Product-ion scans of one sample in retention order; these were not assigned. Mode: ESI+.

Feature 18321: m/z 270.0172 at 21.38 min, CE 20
251.9188:9 | 184.9629:28 | 168.9472:40 | 150.9336:41 | 149.9926:33 | 149.9356:30 |
130.9978:41 | 74.9451:41 | 54.9361:34 | 41.0379:100

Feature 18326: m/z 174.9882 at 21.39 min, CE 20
173.1675:21 | 158.0878:21 | 146.1450:21 | 123.0748:21 | 93.9714:21 | 90.9789:21 |
51.9399:100

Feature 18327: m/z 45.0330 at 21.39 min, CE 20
42.7335:100 | 41.7833:100

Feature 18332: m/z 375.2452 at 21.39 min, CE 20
375.2448:100 | 317.9653:5 | 310.9782:5 | 212.9610:5 | 201.8622:4 | 193.9355:5 |
144.8657:5 | 138.8767:6 | 134.9583:5 | 61.0100:7

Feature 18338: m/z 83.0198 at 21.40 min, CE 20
80.9260:100 | 66.1101:100 | 64.0812:100 | 55.3893:100 | 52.8549:100 | 46.7463:100 |
40.5530:100

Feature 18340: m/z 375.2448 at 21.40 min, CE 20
375.2442:100 | 293.9263:3 | 275.8408:3 | 248.9469:5 | 207.8331:2 | 200.8653:5 |
161.0961:5 | 80.9483:4 | 61.0382:5 | 44.0126:4

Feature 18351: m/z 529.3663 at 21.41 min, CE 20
432.9379:87 | 367.8139:66 | 293.9761:72 | 287.9178:100 | 237.8745:28 | 179.1480:17 |
161.0796:72 | 137.8268:17 | 91.9077:17 | 74.9877:17

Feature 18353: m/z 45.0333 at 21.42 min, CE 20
45.0331:100 | 43.2281:29 | 41.7061:29

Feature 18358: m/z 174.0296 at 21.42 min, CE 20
168.0211:16 | 133.9718:16 | 107.8935:16 | 82.0725:16 | 76.9493:16 | 56.0535:100 |
55.9333:58 | 44.9584:16

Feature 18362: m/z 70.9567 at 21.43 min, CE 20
66.3685:18 | 65.3176:18 | 65.1425:18 | 63.9128:18 | 55.9326:100 | 55.2993:18 |
53.8283:18 | 49.3146:18 | 49.0390:18

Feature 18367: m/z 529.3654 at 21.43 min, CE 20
441.3136:83 | 408.4750:92 | 315.8973:58 | 315.1738:47 | 292.2390:100 | 152.9336:35 |
133.0851:95 | 64.0586:15 | 50.9549:15 | 45.0319:68

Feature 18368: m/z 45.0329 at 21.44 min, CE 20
42.1437:100

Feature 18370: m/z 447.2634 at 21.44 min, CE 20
447.2634:64 | 436.8770:79 | 361.0154:67 | 312.2926:50 | 258.8889:21 | 233.0871:38 |
218.8877:98 | 191.8492:100 | 68.9750:21 | 68.9280:21

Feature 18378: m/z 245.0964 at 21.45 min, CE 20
230.1036:81 | 189.0654:90 | 185.9470:83 | 168.1353:19 | 162.8200:19 | 132.9789:100 |
125.0899:19 | 90.9041:92 | 74.0028:19 | 58.9589:19

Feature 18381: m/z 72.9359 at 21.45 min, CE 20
67.0129:8 | 61.8316:8 | 60.5480:8 | 57.1530:8 | 56.9347:43 | 55.9341:100 |
51.2875:8 | 50.5228:8

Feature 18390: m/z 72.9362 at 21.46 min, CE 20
72.9367:53 | 70.1785:10 | 64.9371:10 | 55.9327:100 | 49.2506:10

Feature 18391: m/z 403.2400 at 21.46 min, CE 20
403.2376:100 | 319.1067:6 | 297.9358:16 | 266.9830:6 | 245.1766:6 | 214.8164:6 |
204.0066:28 | 134.0264:6 | 97.0403:6 | 44.0110:33

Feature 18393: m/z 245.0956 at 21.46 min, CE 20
245.0953:75 | 167.0125:65 | 149.9240:30 | 141.2055:11 | 130.8395:11 | 125.8046:11 |
61.0393:63 | 58.0635:61 | 57.0698:59 | 43.0537:100

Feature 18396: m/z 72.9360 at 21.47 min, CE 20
72.9360:15 | 59.6488:3 | 55.9329:100 | 55.9242:14 | 53.9388:10 | 47.0369:3 |
40.3042:3

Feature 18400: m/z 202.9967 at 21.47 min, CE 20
190.8096:15 | 144.1455:15 | 133.1001:100 | 118.9393:53 | 72.9359:93 | 65.0207:15 |
62.0582:88 | 60.0513:93 | 56.9418:48 | 55.9332:67

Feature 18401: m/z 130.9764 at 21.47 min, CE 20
84.5052:20 | 66.1919:20 | 65.8777:20 | 61.4010:20 | 60.4576:20 | 56.9653:100 |
50.2728:20 | 49.7748:20 | 44.0358:20 | 44.0254:20

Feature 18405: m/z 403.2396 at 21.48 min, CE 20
403.2370:94 | 329.1722:31 | 297.8889:100 | 251.0635:52 | 210.9710:54 | 209.9054:42 |
160.8834:27 | 156.8902:39 | 61.0384:51 | 55.9346:36

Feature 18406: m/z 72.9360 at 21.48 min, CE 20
55.9337:100 | 53.9183:9 | 48.0349:9 | 46.4952:9 | 44.9626:9 | 44.3199:9

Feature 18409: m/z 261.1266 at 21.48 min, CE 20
261.1285:100 | 209.0349:68 | 177.0025:75 | 172.0135:67 | 148.9783:53 | 142.9774:39 |
117.9321:56 | 113.0071:16 | 72.9335:58 | 55.9334:40

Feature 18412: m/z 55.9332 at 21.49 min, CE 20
55.9332:100 | 45.6673:2 | 40.3990:2

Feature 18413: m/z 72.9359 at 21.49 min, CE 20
68.3329:6 | 65.0512:6 | 58.1723:6 | 55.9336:100

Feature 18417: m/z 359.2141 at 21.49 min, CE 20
359.2175:100 | 296.9351:87 | 271.7840:41 | 260.9109:78 | 192.9100:43 | 178.9473:19 |
157.8728:78 | 109.0163:17 | 102.0740:17 | 101.0570:17

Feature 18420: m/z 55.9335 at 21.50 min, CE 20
55.9329:100 | 46.0099:2 | 42.8240:2

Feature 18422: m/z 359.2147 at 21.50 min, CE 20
359.2144:45 | 319.9574:59 | 276.9279:95 | 260.9103:50 | 236.0491:14 | 184.7833:14 |
170.8624:61 | 149.9545:83 | 115.0075:14 | 54.9354:100

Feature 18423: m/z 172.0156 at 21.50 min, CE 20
103.5369:39 | 99.8975:39 | 90.4639:39 | 86.2712:39 | 80.2080:39 | 70.8781:39 |
58.3090:39 | 55.9337:100 | 52.7065:39 | 47.4518:39

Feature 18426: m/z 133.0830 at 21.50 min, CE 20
131.1201:16 | 71.9286:56 | 52.0354:16 | 45.0331:100

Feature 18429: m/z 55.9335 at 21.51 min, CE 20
55.9453:18 | 55.9330:100

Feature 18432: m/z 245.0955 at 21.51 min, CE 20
245.0950:85 | 226.2618:13 | 188.9453:100 | 185.9039:71 | 184.2026:13 | 165.9819:67 |
148.0261:64 | 118.9101:13 | 118.0906:13 | 106.9096:13

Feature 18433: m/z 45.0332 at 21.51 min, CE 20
45.3026:28 | 44.0117:100

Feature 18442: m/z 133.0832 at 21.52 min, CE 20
115.1694:100 | 78.1563:100 | 74.2057:100 | 62.4536:100 | 58.5806:100 | 51.0492:100

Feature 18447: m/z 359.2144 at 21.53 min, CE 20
359.2165:67 | 276.9221:64 | 244.9354:73 | 220.0616:100 | 219.8885:73 | 157.8707:71 |
149.9218:98 | 116.9608:65 | 114.9582:75 | 45.0323:67

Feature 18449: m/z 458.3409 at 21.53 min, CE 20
441.3108:74 | 334.1439:38 | 290.8592:61 | 265.2050:22 | 263.8732:18 | 114.9772:51 |
77.9230:11 | 73.9271:11 | 57.0770:11 | 45.0323:100

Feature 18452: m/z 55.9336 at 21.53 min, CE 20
55.9337:100 | 42.9454:1

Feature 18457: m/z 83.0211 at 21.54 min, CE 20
73.5034:100 | 70.2180:100 | 67.6422:100 | 49.4980:100

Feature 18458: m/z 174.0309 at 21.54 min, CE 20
130.9510:16 | 90.9954:16 | 89.0375:16 | 87.9699:53 | 76.0297:16 | 71.9542:46 |
64.0007:16 | 60.0610:16 | 55.9356:100

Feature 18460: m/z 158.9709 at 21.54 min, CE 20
91.0898:4 | 89.9671:23 | 71.9524:16 | 70.9560:20 | 61.9651:4 | 59.0471:16 |
57.9328:20 | 56.9415:100 | 55.9336:68

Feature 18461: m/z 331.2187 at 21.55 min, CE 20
331.2203:100 | 193.9379:37 | 173.9837:51 | 167.9395:43 | 166.9354:51 | 149.9275:39 |
148.9841:68 | 132.8990:43 | 130.9758:39 | 55.9333:84

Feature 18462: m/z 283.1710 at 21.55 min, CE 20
179.9887:75 | 179.0156:59 | 115.0511:58 | 86.0643:47 | 61.0391:85 | 59.0483:63 |
55.9335:56 | 45.0336:100 | 43.0177:62 | 41.0388:72

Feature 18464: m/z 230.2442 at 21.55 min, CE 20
230.2438:72 | 226.8841:62 | 138.8361:16 | 130.9979:76 | 100.8628:16 | 79.1124:16 |
58.0729:100 | 57.0700:69 | 54.9038:16 | 44.0535:88

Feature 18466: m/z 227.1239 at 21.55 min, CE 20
222.9594:16 | 164.0598:55 | 162.9103:16 | 142.1709:16 | 138.0520:16 | 104.9378:16 |
41.0390:100

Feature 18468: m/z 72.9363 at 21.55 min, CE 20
72.9353:20 | 61.5224:3 | 58.9332:9 | 55.9333:100 | 54.9466:11 | 52.7202:2 |
51.2043:2 | 46.8388:2 | 44.6565:2 | 41.2668:2

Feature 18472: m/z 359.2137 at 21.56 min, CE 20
359.2137:60 | 319.0846:47 | 313.8169:30 | 296.9352:80 | 294.9285:31 | 260.9110:96 |
166.9301:91 | 152.9060:33 | 149.9010:83 | 132.9673:100

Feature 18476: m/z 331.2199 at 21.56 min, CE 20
331.2178:90 | 319.3934:55 | 288.0251:46 | 245.9565:42 | 210.9658:45 | 207.9998:43 |
178.9210:100 | 147.9539:48 | 59.0479:47 | 55.9329:73

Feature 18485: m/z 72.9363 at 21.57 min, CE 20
72.9342:20 | 71.0237:5 | 55.9336:100 | 43.8503:5 | 42.7767:5 | 41.7528:5 |
40.9252:5

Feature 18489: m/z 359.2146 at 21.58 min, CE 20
359.2144:100 | 276.8715:18 | 275.8957:27 | 253.1575:26 | 229.9174:30 | 202.8697:40 |
179.9649:50 | 148.9182:65 | 139.9107:91 | 57.0689:58

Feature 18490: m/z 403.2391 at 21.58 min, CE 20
403.2408:100 | 335.8757:20 | 335.8445:23 | 255.2308:22 | 251.2110:34 | 225.8957:35 |
180.9828:23 | 136.0707:37 | 70.9389:7 | 66.9408:7

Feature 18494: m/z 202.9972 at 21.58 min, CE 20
114.9519:19 | 90.9470:39 | 72.9361:81 | 70.9693:30 | 70.9573:100 | 57.9410:76 |
55.9335:54 | 54.7920:17 | 51.9991:17 | 51.1795:17

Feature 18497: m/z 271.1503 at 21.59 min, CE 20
255.2527:36 | 206.9924:34 | 182.7889:9 | 178.9169:47 | 175.9934:42 | 89.9621:61 |
89.8937:9 | 61.0380:100 | 55.9335:58 | 51.9107:9

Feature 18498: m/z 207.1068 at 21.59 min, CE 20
154.4061:15 | 129.5733:15 | 116.5228:15 | 79.4090:15 | 72.8258:15 | 58.3306:15 |
56.9620:100 | 55.9342:63 | 51.6371:15 | 50.7890:15

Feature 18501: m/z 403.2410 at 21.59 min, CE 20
403.2369:100 | 371.1858:20 | 312.8675:24 | 273.9076:35 | 208.8979:23 | 205.8625:21 |
191.9816:4 | 157.0283:5 | 154.8595:4 | 111.9886:4

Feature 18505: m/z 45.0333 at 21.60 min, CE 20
42.0846:100

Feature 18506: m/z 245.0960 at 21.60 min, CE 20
245.0983:45 | 231.0698:12 | 130.9417:38 | 70.9573:100 | 41.0378:75

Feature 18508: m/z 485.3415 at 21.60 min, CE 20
397.8777:39 | 376.8751:61 | 359.1989:62 | 304.7906:14 | 247.2025:65 | 198.7632:13 |
71.0379:49 | 58.0713:74 | 48.0594:29 | 45.0332:100

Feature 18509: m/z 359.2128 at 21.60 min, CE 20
359.2148:67 | 296.9319:96 | 294.9399:100 | 202.9307:61 | 195.8822:95 | 189.0899:58 |
172.8611:93 | 168.9227:88 | 61.0431:96 | 57.0698:63

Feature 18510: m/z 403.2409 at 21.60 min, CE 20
403.2373:100 | 396.8215:32 | 307.0330:25 | 244.9159:20 | 185.1167:6 | 142.8703:16 |
128.0321:6 | 115.9128:6 | 66.0386:6 | 51.9381:23

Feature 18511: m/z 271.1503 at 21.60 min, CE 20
254.2443:100 | 229.9357:34 | 210.9385:42 | 178.9249:48 | 168.9470:43 | 138.9636:38 |
132.8990:34 | 90.9008:31 | 83.0192:32 | 45.0332:40

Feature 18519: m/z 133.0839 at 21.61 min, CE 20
117.5634:21 | 116.6076:21 | 108.0895:21 | 95.1881:21 | 93.0686:21 | 92.7989:21 |
85.8047:21 | 74.5093:21 | 72.9399:100 | 58.2322:21

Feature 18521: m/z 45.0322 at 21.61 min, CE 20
43.1899:100

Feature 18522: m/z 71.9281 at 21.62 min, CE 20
71.9283:22 | 55.9488:36 | 55.9338:100 | 45.5802:5

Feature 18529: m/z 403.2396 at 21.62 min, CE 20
403.2398:100 | 385.8994:30 | 343.1886:31 | 278.8507:54 | 251.1215:44 | 226.0007:30 |
223.1285:54 | 200.8580:66 | 167.9844:43 | 55.9321:40

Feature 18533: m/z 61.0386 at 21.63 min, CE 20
41.4062:100

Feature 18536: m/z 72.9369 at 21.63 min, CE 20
67.2189:9 | 60.6765:9 | 55.9330:100 | 51.6213:9 | 48.7094:9 | 42.4955:9 |
41.7356:9 | 40.5911:9

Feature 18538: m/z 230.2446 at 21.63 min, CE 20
223.0204:16 | 176.0523:16 | 159.0182:47 | 83.0293:16 | 72.9369:67 | 57.0678:100

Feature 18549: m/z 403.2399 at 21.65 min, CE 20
403.2423:100 | 360.8713:14 | 302.8846:24 | 292.8537:26 | 283.1284:21 | 265.1087:48 |
177.8610:67 | 61.0384:60 | 60.0501:10 | 44.0108:64

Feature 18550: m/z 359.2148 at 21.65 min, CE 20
359.2113:59 | 318.9046:18 | 301.0633:18 | 295.9393:73 | 293.9605:100 | 291.9484:18 |
258.8994:47 | 221.0465:51 | 149.9045:33 | 80.8836:18

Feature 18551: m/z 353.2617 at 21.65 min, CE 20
335.7088:20 | 286.7836:20 | 268.8770:39 | 251.0667:19 | 231.9001:24 | 228.9336:34 |
214.8675:21 | 192.8693:23 | 74.9513:20 | 45.0331:100

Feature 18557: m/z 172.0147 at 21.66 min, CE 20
140.5600:15 | 128.8979:15 | 123.1846:15 | 86.5868:15 | 75.3065:15 | 72.4266:15 |
65.1323:15 | 64.3634:15 | 55.9336:100 | 54.3485:15

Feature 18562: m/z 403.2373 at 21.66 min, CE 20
403.2390:100 | 345.0865:16 | 344.8347:21 | 327.7907:22 | 317.8917:34 | 230.8649:24 |
210.9206:12 | 190.8244:44 | 140.0276:6 | 136.0590:34

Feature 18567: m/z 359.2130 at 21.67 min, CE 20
330.7290:13 | 273.8816:100 | 262.8928:58 | 259.8457:61 | 256.8653:28 | 241.9537:54 |
213.0508:51 | 149.9084:47 | 94.0415:10 | 61.0371:51

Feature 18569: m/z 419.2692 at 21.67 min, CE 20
419.2694:100 | 341.2985:18 | 307.0433:5 | 305.9625:27 | 294.2032:5 | 169.8837:14 |
163.8707:33 | 128.9622:19 | 101.1076:5 | 49.9524:5

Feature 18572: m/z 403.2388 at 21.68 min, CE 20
403.2367:100 | 338.8198:30 | 316.9094:56 | 310.8636:40 | 285.8674:44 | 285.0715:50 |
249.8945:58 | 139.9901:30 | 102.9472:40 | 41.0388:33

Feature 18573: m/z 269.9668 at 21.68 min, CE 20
182.1027:47 | 165.8991:65 | 160.8600:65 | 150.9321:64 | 130.9729:43 | 124.0038:39 |
110.9732:43 | 55.9352:100 | 46.4738:12 | 42.4053:12

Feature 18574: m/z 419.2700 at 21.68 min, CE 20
419.2713:100 | 410.8425:22 | 371.1925:6 | 357.9391:25 | 342.8334:14 | 329.0438:11 |
300.9241:27 | 250.9001:20 | 125.9489:26 | 113.9948:11

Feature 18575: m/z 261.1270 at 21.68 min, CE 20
261.1258:100 | 159.9684:44 | 155.9964:66 | 141.9581:53 | 130.9766:41 | 113.9747:41 |
103.9854:58 | 71.9296:24 | 55.9332:81 | 54.9456:54

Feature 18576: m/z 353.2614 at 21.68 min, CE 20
289.9194:43 | 275.9039:22 | 248.9073:36 | 246.8903:56 | 233.9909:36 | 190.9715:20 |
179.8975:70 | 133.9608:43 | 117.9661:23 | 46.0636:100

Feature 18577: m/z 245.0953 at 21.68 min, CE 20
245.0957:43 | 141.0891:48 | 90.9249:15 | 72.2689:15 | 71.0846:83 | 45.0334:62 |
43.0538:68 | 43.0402:72 | 43.0177:100 | 40.9182:15

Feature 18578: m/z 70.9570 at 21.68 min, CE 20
61.6093:7 | 55.9333:100 | 55.8947:18 | 54.9375:31 | 42.8877:7

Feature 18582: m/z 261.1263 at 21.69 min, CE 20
261.1266:100 | 202.9597:17 | 177.9555:33 | 159.9678:17 | 156.9931:51 | 153.9567:37 |
70.9414:19 | 58.0715:61 | 51.9382:27 | 41.9979:8

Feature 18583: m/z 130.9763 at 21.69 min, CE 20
124.0234:15 | 84.9218:15 | 72.9359:100 | 69.0559:15 | 61.0161:15 | 55.9340:78 |
53.0562:15

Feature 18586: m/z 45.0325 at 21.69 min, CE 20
43.7505:100

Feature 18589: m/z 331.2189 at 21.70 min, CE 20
331.2173:64 | 192.9976:53 | 178.9189:68 | 166.9327:87 | 151.1447:63 | 145.9630:60 |
130.9787:100 | 67.0530:58 | 61.0383:55 | 55.0554:72

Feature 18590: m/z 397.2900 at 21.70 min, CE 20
249.8495:22 | 211.0922:39 | 165.0884:51 | 134.0864:29 | 133.0859:21 | 122.0658:26 |
114.9486:23 | 61.0377:55 | 55.9341:50 | 45.0330:100

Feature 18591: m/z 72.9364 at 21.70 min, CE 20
72.9356:33 | 69.3488:7 | 63.3498:7 | 59.9722:7 | 55.9336:100 | 45.7799:7

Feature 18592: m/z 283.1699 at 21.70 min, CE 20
247.2340:14 | 183.0074:15 | 133.0852:14 | 123.9725:12 | 97.0637:16 | 71.0834:16 |
55.9335:13 | 55.0540:44 | 45.0326:100 | 43.0534:43

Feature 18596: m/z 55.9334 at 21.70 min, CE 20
55.9335:100 | 44.4875:3

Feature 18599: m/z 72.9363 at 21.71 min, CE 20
55.9334:100 | 54.3091:32 | 53.2831:32 | 51.5355:32 | 45.9396:32

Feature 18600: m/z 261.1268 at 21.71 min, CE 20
261.1272:60 | 214.8804:82 | 161.0475:94 | 153.9595:76 | 145.9741:82 | 144.9590:24 |
143.0001:52 | 130.9636:90 | 72.9356:90 | 71.0491:100

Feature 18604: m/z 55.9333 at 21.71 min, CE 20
55.9330:100 | 53.1054:3 | 47.7141:3

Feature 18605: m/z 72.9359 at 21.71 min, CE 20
72.9356:92 | 70.1653:6 | 67.0515:6 | 61.3037:6 | 60.7537:6 | 57.5542:14 |
55.9332:100 | 53.5128:6 | 52.8732:6 | 41.3041:6

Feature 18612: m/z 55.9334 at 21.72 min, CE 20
55.9332:100 | 51.5648:2 | 50.8562:2 | 45.4381:2

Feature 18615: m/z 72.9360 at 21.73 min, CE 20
72.9356:17 | 65.5083:5 | 56.6959:8 | 56.1782:5 | 55.9332:100 | 51.5355:5 |
40.1676:5

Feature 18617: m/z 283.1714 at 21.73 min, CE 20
239.1459:25 | 192.9803:41 | 131.0662:28 | 89.0624:32 | 81.0755:19 | 69.0701:40 |
46.0640:27 | 45.0333:100 | 44.0558:66 | 43.0535:29

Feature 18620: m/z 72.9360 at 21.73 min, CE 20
72.9351:12 | 57.9385:11 | 56.9336:5 | 55.9333:100

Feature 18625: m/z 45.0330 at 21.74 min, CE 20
43.0877:100

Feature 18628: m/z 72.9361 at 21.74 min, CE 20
72.9334:28 | 56.9313:30 | 55.9429:19 | 55.9339:100

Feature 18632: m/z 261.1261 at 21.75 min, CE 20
261.1290:29 | 190.9635:35 | 130.9761:47 | 115.9852:32 | 112.9656:37 | 105.0695:67 |
72.9368:100 | 56.9417:68 | 55.9328:69 | 45.0322:33

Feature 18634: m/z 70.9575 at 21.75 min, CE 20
64.2021:4 | 58.0142:4 | 55.9330:100 | 46.5552:4

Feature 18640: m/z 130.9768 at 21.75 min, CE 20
99.5334:18 | 86.3501:18 | 71.9524:74 | 70.9585:100 | 70.4737:18 | 62.4387:18 |
57.3909:18 | 56.9644:56 | 54.9119:18 | 48.4706:18

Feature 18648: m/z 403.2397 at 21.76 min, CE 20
403.2427:100 | 351.9873:14 | 345.8693:26 | 322.8153:47 | 317.8300:50 | 284.1805:14 |
228.9174:14 | 178.7864:14 | 177.9363:14 | 58.0046:14

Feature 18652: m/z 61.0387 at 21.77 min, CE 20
54.0615:100

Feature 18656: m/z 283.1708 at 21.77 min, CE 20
209.2046:21 | 205.9281:19 | 124.9867:18 | 60.0808:38 | 57.0688:27 | 55.9322:23 |
45.0330:100 | 44.0118:20 | 43.0531:44 | 41.0388:23

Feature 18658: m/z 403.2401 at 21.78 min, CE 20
403.2373:100 | 255.1798:15 | 253.7557:13 | 252.1558:13 | 225.0535:37 | 197.1577:13 |
193.2009:13 | 188.8002:13 | 86.9294:13 | 44.0495:72

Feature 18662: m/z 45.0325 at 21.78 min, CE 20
40.9121:100

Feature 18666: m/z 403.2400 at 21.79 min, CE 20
403.2412:100 | 375.7864:45 | 291.8547:51 | 290.9149:43 | 156.8664:36 | 148.1125:13 |
127.9873:75 | 88.1027:13 | 72.0099:13 | 40.9443:13

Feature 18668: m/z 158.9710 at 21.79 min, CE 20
70.9565:9 | 63.2399:7 | 60.0525:16 | 59.3240:2 | 57.3479:7 | 56.9411:100 |
55.9330:43 | 49.5267:2 | 45.0322:16 | 42.2009:2

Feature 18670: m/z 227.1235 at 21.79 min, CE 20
184.9226:33 | 151.0358:100 | 140.9646:88 | 103.9115:16 | 73.0515:77 | 72.9360:63 |
66.0360:16 | 64.0334:16 | 45.0325:72 | 42.0101:95

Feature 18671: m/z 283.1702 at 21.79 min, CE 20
241.2672:24 | 111.0775:26 | 89.0580:29 | 81.0688:28 | 69.0680:24 | 57.0685:36 |
56.0569:27 | 55.0530:31 | 45.0328:100 | 43.0534:83

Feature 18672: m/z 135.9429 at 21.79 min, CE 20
75.0203:13 | 63.0012:100 | 62.0567:13 | 57.9926:13 | 42.0479:13

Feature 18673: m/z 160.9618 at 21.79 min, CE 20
95.6580:8 | 85.8047:8 | 79.2606:8 | 79.1264:8 | 63.3761:8 | 60.4771:8 |
57.9651:8 | 55.9343:100 | 46.5552:8 | 41.2072:8

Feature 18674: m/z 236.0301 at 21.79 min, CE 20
160.9104:18 | 80.1052:18 | 72.9983:20 | 56.9642:98 | 43.0176:100

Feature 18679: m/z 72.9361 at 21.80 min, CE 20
72.9362:76 | 70.1048:5 | 60.4796:5 | 56.9334:36 | 55.9338:100 | 55.5391:5

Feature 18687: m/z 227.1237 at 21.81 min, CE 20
185.9496:100 | 182.9930:18 | 181.9060:18 | 138.0077:18 | 133.0822:47 | 120.8374:18 |
81.1099:18 | 52.9006:18 | 43.0164:82

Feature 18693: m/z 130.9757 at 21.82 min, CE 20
116.6314:39 | 108.8228:39 | 71.3632:39 | 60.2842:39 | 55.9325:100

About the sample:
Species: Homo sapiens
Instrument: Bruker TIMS tof MS
Material: urine
Extract: untreated raw urine
This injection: chromatography: Reversed phase; Bruker Intensity Solo 1.8 C18-2 (2.1 × 100 mm 1.8 μm 90 Å); sample source: Urine
Title: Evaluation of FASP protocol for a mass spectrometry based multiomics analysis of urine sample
